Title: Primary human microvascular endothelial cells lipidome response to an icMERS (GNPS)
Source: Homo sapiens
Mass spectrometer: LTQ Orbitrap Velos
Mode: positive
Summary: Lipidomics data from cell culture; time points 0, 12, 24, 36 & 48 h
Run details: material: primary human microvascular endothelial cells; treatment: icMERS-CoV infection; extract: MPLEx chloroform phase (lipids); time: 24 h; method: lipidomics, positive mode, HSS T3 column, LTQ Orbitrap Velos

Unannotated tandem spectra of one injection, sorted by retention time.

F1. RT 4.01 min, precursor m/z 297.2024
* 279.1941 / 18
* 227.0896 / 100
* 196.0815 / 9
* 195.0966 / 18

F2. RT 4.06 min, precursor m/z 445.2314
* 436.8890 / 24
* 429.1582 / 100
* 427.3806 / 19
* 416.2444 / 6
* 413.9445 / 6
* 413.3031 / 8
* 410.3131 / 7
* 403.7743 / 5
* 401.0275 / 5
* 387.1955 / 5
* 385.2737 / 33
* 377.3946 / 6
* 371.2967 / 42
* 353.3553 / 4
* 333.2137 / 4
* 327.2095 / 6
* 313.2400 / 31
* 311.2458 / 8
* 309.1933 / 5
* 255.2059 / 10
* 253.2715 / 20
* 239.2080 / 8
* 237.0820 / 8
* 195.0223 / 18
* 183.0138 / 8
* 181.0777 / 10
* 136.9742 / 9
* 123.1376 / 5

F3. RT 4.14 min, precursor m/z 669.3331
* 652.3633 / 100
* 651.7422 / 40
* 649.7227 / 6
* 340.0608 / 26
* 295.2643 / 99
* 277.3037 / 14

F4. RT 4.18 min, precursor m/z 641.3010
* 632.8619 / 4
* 624.3183 / 100
* 622.6516 / 14
* 340.1041 / 10
* 267.2846 / 49

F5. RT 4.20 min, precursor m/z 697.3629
* 680.2930 / 80
* 679.0054 / 4
* 340.0359 / 30
* 323.3170 / 100
* 305.3327 / 15

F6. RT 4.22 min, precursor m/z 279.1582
* 279.1559 / 55
* 261.1473 / 9
* 250.9526 / 24
* 248.9733 / 100
* 221.1145 / 12
* 149.0594 / 7
* 149.0228 / 74
* 137.0959 / 6

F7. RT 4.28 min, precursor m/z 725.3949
* 708.2496 / 100
* 666.6467 / 5
* 350.4337 / 4
* 340.1385 / 28

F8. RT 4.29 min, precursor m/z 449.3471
* 449.3522 / 4
* 390.1432 / 4
* 389.1543 / 13
* 376.2582 / 100
* 359.1423 / 12
* 347.1411 / 5
* 329.1304 / 7
* 223.1050 / 7
* 151.0721 / 5
* 139.0725 / 9

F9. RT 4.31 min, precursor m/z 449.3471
* 432.2063 / 7
* 431.2010 / 9
* 420.1362 / 7
* 419.1999 / 23
* 406.1520 / 6
* 389.0822 / 4
* 376.2592 / 100

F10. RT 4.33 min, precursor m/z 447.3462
* 439.2029 / 19
* 438.1254 / 8
* 431.1731 / 21
* 430.2675 / 48
* 429.2385 / 25
* 426.3204 / 4
* 417.3031 / 9
* 412.3069 / 5
* 391.2329 / 7
* 387.3286 / 6
* 371.2711 / 5
* 369.2692 / 5
* 359.2011 / 6
* 327.2101 / 7
* 307.2390 / 19
* 289.0352 / 96
* 275.1036 / 5
* 179.1905 / 4
* 171.0842 / 25
* 155.8050 / 4
* 149.0673 / 4
* 141.1352 / 100
* 99.1276 / 21
* 85.0996 / 22

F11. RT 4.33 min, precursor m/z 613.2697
* 603.7755 / 71
* 558.8680 / 77
* 487.9586 / 70
* 449.5051 / 65
* 322.2024 / 75
* 314.0818 / 64
* 239.2389 / 90
* 179.8954 / 80
* 152.2013 / 63
* 133.0851 / 100

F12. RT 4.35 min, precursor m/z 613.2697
* 604.8177 / 43
* 596.3365 / 100
* 595.4940 / 27
* 594.2437 / 4
* 586.9706 / 6
* 583.3769 / 17
* 582.6653 / 4
* 581.4371 / 4
* 579.5579 / 9
* 569.2881 / 8
* 557.4070 / 7
* 555.4653 / 5
* 501.3995 / 6
* 483.2729 / 5
* 419.2522 / 5
* 358.1125 / 6
* 357.2235 / 5
* 356.0850 / 4
* 340.0313 / 8
* 237.2072 / 7

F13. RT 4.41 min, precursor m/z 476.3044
* 377.2617 / 100
* 376.2585 / 77
* 101.1149 / 15
* 100.1116 / 88

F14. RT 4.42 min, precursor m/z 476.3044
* 459.2924 / 54
* 377.2499 / 46
* 376.3251 / 100

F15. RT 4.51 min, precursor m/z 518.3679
* 143.1620 / 10
* 143.1174 / 100
* 142.1585 / 29

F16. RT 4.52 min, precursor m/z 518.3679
* 509.8719 / 4
* 501.3394 / 12
* 143.0872 / 100
* 142.1299 / 14

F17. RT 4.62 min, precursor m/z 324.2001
* 309.2708 / 9
* 308.2410 / 7
* 307.1952 / 50
* 306.2011 / 82
* 293.1896 / 17
* 289.1765 / 34
* 288.2975 / 5
* 279.1873 / 21
* 278.2254 / 14
* 277.2643 / 6
* 267.2654 / 16
* 266.3042 / 7
* 265.1753 / 9
* 264.1260 / 9
* 255.1648 / 100
* 254.1629 / 16
* 253.2933 / 13
* 251.1773 / 19
* 250.2075 / 7
* 249.2635 / 20
* 247.2877 / 6
* 240.1173 / 24
* 237.1672 / 10
* 236.2523 / 6
* 224.1869 / 5
* 211.1836 / 35
* 208.9859 / 27
* 207.1847 / 7
* 193.1282 / 20
* 183.0712 / 7
* 181.1132 / 6
* 179.1205 / 8
* 165.0885 / 13
* 152.1922 / 40
* 138.1601 / 15
* 123.1609 / 7

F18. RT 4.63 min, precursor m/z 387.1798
* 331.1290 / 9
* 255.1194 / 16
* 195.0986 / 7
* 183.0622 / 10
* 181.0831 / 6
* 105.0693 / 100

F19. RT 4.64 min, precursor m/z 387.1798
* 369.3021 / 11
* 331.1526 / 55
* 327.2874 / 8
* 313.1848 / 22
* 281.1267 / 45
* 265.2148 / 8
* 263.1210 / 15
* 255.1095 / 39
* 253.1830 / 5
* 245.1567 / 4
* 233.1045 / 5
* 197.1721 / 5
* 195.1139 / 19
* 183.0750 / 13
* 181.0777 / 9
* 171.1956 / 15
* 145.0963 / 4
* 137.1317 / 7
* 127.0180 / 18
* 123.0616 / 5
* 119.0769 / 7
* 105.0872 / 100

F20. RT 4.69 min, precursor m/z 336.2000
* 319.2230 / 60
* 318.2231 / 100
* 306.2712 / 4
* 301.2086 / 19
* 291.2207 / 44
* 285.2479 / 5
* 278.2395 / 4
* 277.2150 / 5
* 273.2432 / 8
* 262.2866 / 6
* 252.2416 / 20
* 251.2760 / 6
* 243.2069 / 5
* 215.1577 / 7
* 201.0985 / 5
* 178.2085 / 4
* 155.1777 / 6
* 141.1190 / 16
* 139.0969 / 4
* 123.0547 / 42
* 115.0442 / 26
* 99.0962 / 5

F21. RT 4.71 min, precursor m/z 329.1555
* 312.2284 / 7
* 311.1578 / 22
* 297.3254 / 6
* 271.1591 / 5
* 269.1467 / 14
* 255.1131 / 100
* 253.0629 / 16
* 251.0602 / 8
* 239.1072 / 9
* 237.1830 / 5
* 211.2096 / 6
* 197.0677 / 43
* 195.2200 / 13
* 183.1137 / 38
* 181.0439 / 18
* 165.1526 / 7
* 138.0636 / 6
* 137.0394 / 31
* 123.0392 / 14

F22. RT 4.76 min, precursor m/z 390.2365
* 362.3138 / 5
* 307.1491 / 17
* 306.2108 / 100
* 223.1143 / 4

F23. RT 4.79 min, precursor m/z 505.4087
* 488.2436 / 10
* 476.1927 / 14
* 475.1846 / 24
* 462.1903 / 5
* 433.1740 / 8
* 376.2917 / 91
* 130.1093 / 100

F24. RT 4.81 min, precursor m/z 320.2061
* 303.1512 / 100
* 302.1326 / 39
* 285.0683 / 46
* 275.1244 / 5
* 267.2354 / 6
* 257.2225 / 4
* 245.0975 / 14
* 235.1765 / 10
* 227.1424 / 10
* 195.1145 / 8
* 185.2133 / 25
* 167.1195 / 5
* 157.1025 / 6
* 139.0985 / 14
* 127.1102 / 12
* 123.0856 / 9
* 113.0385 / 20
* 97.0573 / 13

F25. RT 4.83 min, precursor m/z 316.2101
* 316.2143 / 88
* 299.1416 / 35
* 298.2275 / 21
* 281.1080 / 9
* 271.1576 / 12
* 270.2085 / 6
* 260.1192 / 8
* 255.2628 / 8
* 253.1360 / 17
* 239.2291 / 5
* 216.1327 / 100
* 213.0865 / 6
* 176.0788 / 11
* 123.1095 / 20
* 102.0633 / 92

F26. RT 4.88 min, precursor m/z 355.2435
* 309.1917 / 4
* 285.1567 / 76
* 277.1805 / 13
* 241.1630 / 100
* 195.1027 / 54
* 165.0943 / 6

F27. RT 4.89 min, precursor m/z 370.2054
* 353.2164 / 100
* 265.1759 / 21
* 221.1366 / 6
* 177.1153 / 19
* 133.0737 / 12
* 89.0770 / 7

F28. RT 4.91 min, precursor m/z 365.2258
* 348.2839 / 15
* 347.2233 / 62
* 329.2614 / 8
* 320.1882 / 100
* 307.2310 / 12
* 305.2346 / 15
* 295.2952 / 6
* 293.1332 / 7
* 277.1977 / 6
* 265.2519 / 5
* 249.2416 / 6
* 231.0846 / 5

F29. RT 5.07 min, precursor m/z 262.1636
* 244.1683 / 23
* 244.1416 / 63
* 230.1166 / 100
* 216.1457 / 68
* 204.0997 / 34
* 202.1213 / 64
* 149.0594 / 73
* 137.8421 / 15

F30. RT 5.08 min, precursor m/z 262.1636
* 245.1066 / 100
* 244.1394 / 55
* 235.1691 / 8
* 234.2542 / 5
* 230.1341 / 9
* 227.0981 / 58
* 217.1059 / 42
* 216.0790 / 9
* 205.2202 / 5
* 204.2069 / 4
* 203.2055 / 7
* 202.1617 / 5
* 191.2349 / 5
* 189.1830 / 9
* 188.1436 / 6
* 185.1240 / 11
* 150.1458 / 5
* 149.1553 / 16
* 141.0942 / 5
* 139.1816 / 10
* 127.0635 / 19
* 115.1232 / 4
* 113.0991 / 14
* 111.1274 / 10
* 109.0901 / 11
* 99.1364 / 11
* 97.0682 / 15
* 95.1157 / 10

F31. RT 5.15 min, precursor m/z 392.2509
* 392.2525 / 52
* 374.2423 / 50
* 308.1955 / 100

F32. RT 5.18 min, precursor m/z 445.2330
* 445.2390 / 100
* 385.2553 / 6
* 385.1584 / 2
* 371.2031 / 32
* 353.1917 / 2
* 313.1969 / 6
* 313.1609 / 24
* 311.1816 / 12
* 297.1662 / 8
* 255.1561 / 3
* 255.1191 / 8
* 253.1401 / 40
* 239.1248 / 16
* 237.1453 / 9
* 237.1109 / 2
* 235.1293 / 2
* 197.1140 / 3
* 197.0776 / 4
* 195.0986 / 38
* 193.1194 / 2
* 183.0621 / 13
* 181.0830 / 29
* 179.1034 / 2
* 153.0884 / 2
* 151.0718 / 2
* 140.0804 / 2
* 139.0725 / 6
* 138.0650 / 2
* 137.0568 / 9
* 123.0411 / 7

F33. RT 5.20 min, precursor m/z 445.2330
* 429.2016 / 10
* 427.2644 / 15
* 415.3463 / 8
* 413.1389 / 4
* 387.1195 / 4
* 385.2443 / 22
* 371.2040 / 100
* 329.1443 / 7
* 327.3210 / 6
* 313.1483 / 41
* 311.1681 / 30
* 307.2629 / 5
* 297.2340 / 4
* 295.1816 / 6
* 255.1692 / 16
* 253.1131 / 56
* 239.1257 / 12
* 237.1807 / 12
* 197.1427 / 9
* 195.0812 / 71
* 183.1644 / 9
* 181.0715 / 28
* 137.0105 / 12
* 123.1069 / 7

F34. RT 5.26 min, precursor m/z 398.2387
* 381.2975 / 75
* 380.2470 / 100
* 353.2788 / 32
* 351.3460 / 21
* 335.2782 / 23
* 297.2627 / 32

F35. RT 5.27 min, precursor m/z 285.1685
* 267.1576 / 37
* 249.1459 / 20
* 239.1633 / 100
* 222.9675 / 7
* 221.1523 / 21
* 211.1682 / 16
* 211.0959 / 6
* 207.1363 / 7
* 203.1417 / 10
* 197.0801 / 21
* 183.1009 / 6
* 183.0647 / 20
* 179.1421 / 7
* 179.0695 / 8
* 175.1471 / 12
* 169.0853 / 13
* 165.0903 / 24
* 165.0533 / 9
* 163.0748 / 12
* 161.1319 / 7
* 155.0696 / 18
* 153.0907 / 8
* 151.1476 / 31
* 151.0747 / 23
* 149.1312 / 7
* 139.0748 / 6
* 137.0593 / 19
* 135.0794 / 8
* 123.0801 / 18
* 121.1005 / 12
* 111.0800 / 5
* 109.1008 / 9
* 109.0639 / 7
* 107.0850 / 11
* 97.0643 / 7
* 95.0848 / 10

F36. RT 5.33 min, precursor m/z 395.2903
* 378.2642 / 100
* 377.2553 / 6
* 350.2058 / 6
* 325.1967 / 8
* 311.2041 / 7
* 310.2021 / 6
* 210.1199 / 6
* 209.1163 / 7

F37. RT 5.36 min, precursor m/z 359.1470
* 303.1883 / 55
* 302.1850 / 100
* 91.0536 / 49

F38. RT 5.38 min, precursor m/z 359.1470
* 341.1577 / 35
* 303.2421 / 90
* 302.1945 / 92
* 271.2491 / 6
* 267.0823 / 49
* 251.1196 / 100
* 249.1242 / 31
* 231.1676 / 7
* 219.1677 / 7
* 145.0330 / 18
* 127.0347 / 31
* 123.1193 / 5
* 105.0288 / 4
* 97.0615 / 11
* 91.1263 / 28

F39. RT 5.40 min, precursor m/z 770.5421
* 762.1221 / 9
* 754.7434 / 9
* 753.5715 / 100
* 752.5764 / 43
* 742.2563 / 12
* 741.1453 / 22
* 738.3829 / 12
* 736.5867 / 10
* 735.5477 / 14
* 732.8530 / 9
* 723.1688 / 15
* 717.6122 / 9
* 712.5467 / 7
* 710.4164 / 17
* 709.0958 / 16
* 692.6196 / 11
* 689.6121 / 10
* 683.5320 / 10
* 670.7242 / 8
* 667.0129 / 8
* 654.5409 / 7
* 629.6084 / 15
* 615.7879 / 11
* 570.2566 / 10
* 523.1508 / 11
* 486.0505 / 8
* 476.3580 / 8
* 449.3373 / 9
* 398.3386 / 10
* 395.3152 / 38
* 394.3607 / 22
* 393.2618 / 7
* 360.1724 / 11
* 287.7624 / 7
* 268.0093 / 9
* 239.1892 / 9

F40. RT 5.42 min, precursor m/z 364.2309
* 347.2845 / 20
* 346.2056 / 100
* 336.1284 / 5
* 319.2772 / 13
* 318.2795 / 4
* 308.0129 / 14
* 301.2169 / 11
* 292.2387 / 7
* 290.1852 / 19
* 280.2090 / 5
* 216.2413 / 4
* 141.0980 / 6
* 137.0118 / 4
* 123.1427 / 16
* 113.0578 / 25
* 111.1063 / 8
* 109.1217 / 4
* 101.1263 / 5
* 99.0521 / 8
* 97.0576 / 12
* 95.0488 / 7
